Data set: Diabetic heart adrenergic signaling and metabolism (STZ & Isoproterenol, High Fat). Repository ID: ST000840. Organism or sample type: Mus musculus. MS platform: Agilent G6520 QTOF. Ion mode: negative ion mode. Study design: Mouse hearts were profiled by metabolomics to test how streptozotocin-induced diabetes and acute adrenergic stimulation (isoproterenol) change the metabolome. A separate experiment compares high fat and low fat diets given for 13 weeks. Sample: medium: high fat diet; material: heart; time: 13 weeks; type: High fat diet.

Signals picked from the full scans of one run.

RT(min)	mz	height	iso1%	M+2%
7.10	180.056	2.9e4	-	-
7.15	771.489	9.3e3	47	-
7.16	773.503	5.3e3	-	-
7.18	619.265	6.3e4	32	13
7.28	599.297	1.7e4	32	-
7.34	149.978	8.1e3	6	-
7.38	182.003	5.2e4	6	6
7.48	595.266	8.0e3	33	-
7.64	572.460	1.4e4	39	-
7.64	483.098	6.0e3	22	-
7.69	574.459	5.6e3	37	-
7.73	536.484	6.4e3	-	-
7.76	175.033	9.6e3	-	-
7.86	762.480	2.7e4	48	-
7.87	789.501	9.0e3	-	-
7.94	868.539	1.3e4	56	52
7.96	788.496	1.6e4	-	-
7.96	131.063	1.1e4	11	-
8.02	894.562	1.1e4	57	-
8.06	892.576	1.7e4	-	-
8.11	893.579	9.6e3	-	-
8.11	242.164	8.2e3	18	-
8.16	181.956	9.6e3	-	-
8.26	564.975	5.8e3	-	-
8.29	286.964	5.3e3	10	-
8.34	598.475	4.7e3	-	-
8.37	628.149	5.7e3	29	14
8.39	423.078	4.5e3	19	-
8.50	958.570	1.1e4	46	-
8.57	1023.983	5.4e3	-	-
8.59	957.567	1.9e4	-	-
8.64	117.048	1.8e4	-	-
8.69	625.044	9.1e3	-	-
8.70	1188.093	5.0e3	-	-
8.72	876.062	3.6e4	-	-
8.72	750.055	2.1e4	-	-
8.72	999.075	1.7e4	31	-
8.72	251.007	1.7e4	8	-
8.72	79.952	7.5e3	-	-
8.72	878.059	6.3e3	24	-
8.72	1198.584	5.3e3	-	-
8.74	501.029	2.9e4	-	-
8.74	1124.087	1.6e4	61	55
8.74	626.040	1.2e4	-	-
8.75	249.010	1.6e5	-	-
8.75	624.042	4.7e4	-	-
8.75	1186.594	6.7e3	117	70
8.75	106.974	6.5e3	-	-
8.75	1061.583	5.4e3	96	58
8.77	124.000	3.2e6	4	5
8.77	749.054	9.9e4	-	-
8.77	874.065	9.5e4	25	-
8.77	751.051	3.1e4	21	15
8.77	877.063	8.9e3	-	-
8.77	1001.073	7.8e3	-	-
8.79	499.032	1.4e5	14	-
8.80	374.021	1.8e4	-	-
8.80	250.012	1.2e4	-	-
8.80	1044.984	9.9e3	31	-
8.80	1124.589	4.9e3	206	-
8.80	1187.094	4.5e3	172	-
8.84	1197.585	4.5e3	-	-
8.90	896.046	2.9e4	26	40
8.90	1021.056	1.3e4	-	-
8.90	1146.068	8.7e3	-	-
8.90	1023.054	6.2e3	29	23
8.92	1148.065	4.7e3	35	-
8.97	771.035	4.7e4	21	30
8.97	646.023	1.6e4	-	-
8.99	521.013	6.4e4	14	20
8.99	396.002	1.0e4	-	-
8.99	190.044	5.4e3	11	-
9.00	1043.038	8.0e3	30	-
9.02	883.506	1.3e4	56	-
9.02	118.044	9.1e3	-	-
9.04	918.026	1.3e4	26	39
9.05	793.015	2.4e4	21	32
9.05	166.008	1.7e4	-	-
9.05	857.490	8.0e3	-	-
9.07	1065.019	5.9e3	33	45
9.07	543.996	5.5e3	-	-
9.09	270.991	1.9e5	7	10
9.09	668.004	6.9e3	23	-
9.09	940.007	6.7e3	25	40
9.09	176.030	4.5e3	-	-
9.10	814.997	1.4e4	21	32
9.10	544.991	8.2e3	17	13
9.10	689.986	4.9e3	19	30
9.10	163.990	4.8e3	-	-
9.12	542.994	3.8e4	-	-
9.13	417.983	3.9e4	12	17
9.13	564.975	2.8e4	15	23
9.13	836.978	9.7e3	21	32
9.15	711.966	1.2e4	21	29
9.15	983.968	4.5e3	23	28
9.17	858.959	6.9e3	20	34
9.18	196.018	1.1e4	-	-
9.18	586.029	7.4e3	19	16
9.18	151.993	5.9e3	-	-
9.22	439.037	2.0e4	15	13
9.22	178.008	8.4e3	10	12
9.23	496.994	6.7e3	20	-
9.23	475.939	5.6e3	-	-
9.23	607.082	5.2e3	-	-
9.23	328.948	4.5e3	-	-
9.25	292.045	7.3e4	10	6
9.25	460.090	1.6e4	19	-
9.25	181.956	1.3e4	6	40
9.25	314.026	8.8e3	14	-
9.28	350.002	1.1e4	-	-
9.30	174.078	1.2e4	-	-
9.30	518.047	7.1e3	21	45
9.30	482.073	4.9e3	-	-
9.32	131.074	1.9e4	-	-
9.32	978.621	4.9e3	-	-
9.33	145.053	5.3e5	6	-
9.33	127.043	6.2e4	-	-
9.35	128.030	2.1e4	-	-
9.35	227.053	1.4e4	-	-
9.35	481.145	1.3e4	-	-
9.37	313.099	9.1e4	13	-
9.37	335.080	1.7e4	17	-
9.37	109.034	8.5e3	-	-
9.38	357.061	8.8e3	15	-
9.38	539.107	7.6e3	24	40
9.38	147.058	5.1e3	-	-
9.38	342.124	4.7e3	-	-
9.42	371.055	1.4e4	-	-
9.42	373.052	5.6e3	-	-
9.42	503.126	5.6e3	-	-
9.43	167.034	7.5e4	7	1
9.43	203.009	3.8e4	7	34
9.43	393.036	5.7e3	17	-
9.47	568.245	6.7e3	31	-
9.47	249.033	5.6e3	11	-
9.48	103.033	6.0e3	-	-
9.50	224.990	1.0e4	8	-
9.52	207.030	1.0e4	-	-
9.72	188.929	1.0e4	-	-
9.72	59.010	5.3e3	-	-
9.73	122.960	8.8e3	-	-
9.75	246.885	5.0e3	-	-
9.77	141.008	1.4e4	-	-
9.78	126.004	5.5e3	-	-
9.90	104.029	1.1e4	-	-
9.95	176.034	6.3e3	-	-
9.96	153.019	4.7e3	-	-
10.03	188.995	5.0e3	-	-
10.11	131.038	2.0e4	7	-
10.11	212.009	7.1e3	-	-
10.13	154.053	5.7e4	8	-
10.13	113.028	5.5e3	-	-
10.16	747.491	7.8e4	45	12
10.26	773.505	2.6e4	47	15
10.26	134.887	4.7e3	-	-
10.30	868.538	1.3e4	57	55
10.30	859.502	4.7e3	-	-
10.31	283.069	4.8e3	-	-
10.33	794.521	4.7e3	-	-
10.36	270.785	5.9e3	-	-
10.38	268.788	8.2e3	-	-
10.40	92.922	6.9e3	-	-
10.40	266.791	5.0e3	-	-
10.41	300.026	8.3e3	14	7
10.41	844.532	5.6e3	-	-
10.44	845.516	6.4e3	-	-
10.44	871.536	4.7e3	38	-
10.53	122.960	6.9e3	-	-
10.54	188.929	7.5e3	-	-
10.56	246.886	5.1e3	-	-
10.63	110.999	8.2e3	6	-
10.63	192.997	5.2e3	-	-
10.66	114.017	2.3e4	-	-
10.66	171.017	7.4e3	-	-
10.68	115.014	9.4e4	4	1
10.68	221.000	1.4e4	-	-
10.68	108.984	7.9e3	-	-
10.68	89.019	7.0e3	-	-
10.68	922.586	6.2e3	61	24
10.69	187.032	1.2e6	7	2
10.69	201.028	4.3e4	8	3
10.69	1009.994	3.5e4	25	5
10.69	146.974	7.0e3	-	-
10.69	223.008	7.0e3	13	-
10.69	87.003	4.8e3	-	-
10.71	186.036	3.0e5	-	-
10.71	293.020	6.4e3	-	-
10.71	148.976	6.0e3	-	-
10.74	181.040	5.6e3	13	-
10.81	287.045	7.8e3	-	-
10.81	217.042	5.2e3	-	-
10.84	189.031	2.1e4	-	-
10.86	965.968	5.4e3	25	7
10.96	316.107	5.8e3	19	-
10.98	218.092	3.1e5	10	2
10.98	146.074	1.8e4	8	-
10.98	445.183	1.1e4	24	-
10.98	254.067	6.4e3	13	38
10.98	240.075	5.5e3	17	-
10.98	226.078	4.9e3	18	-
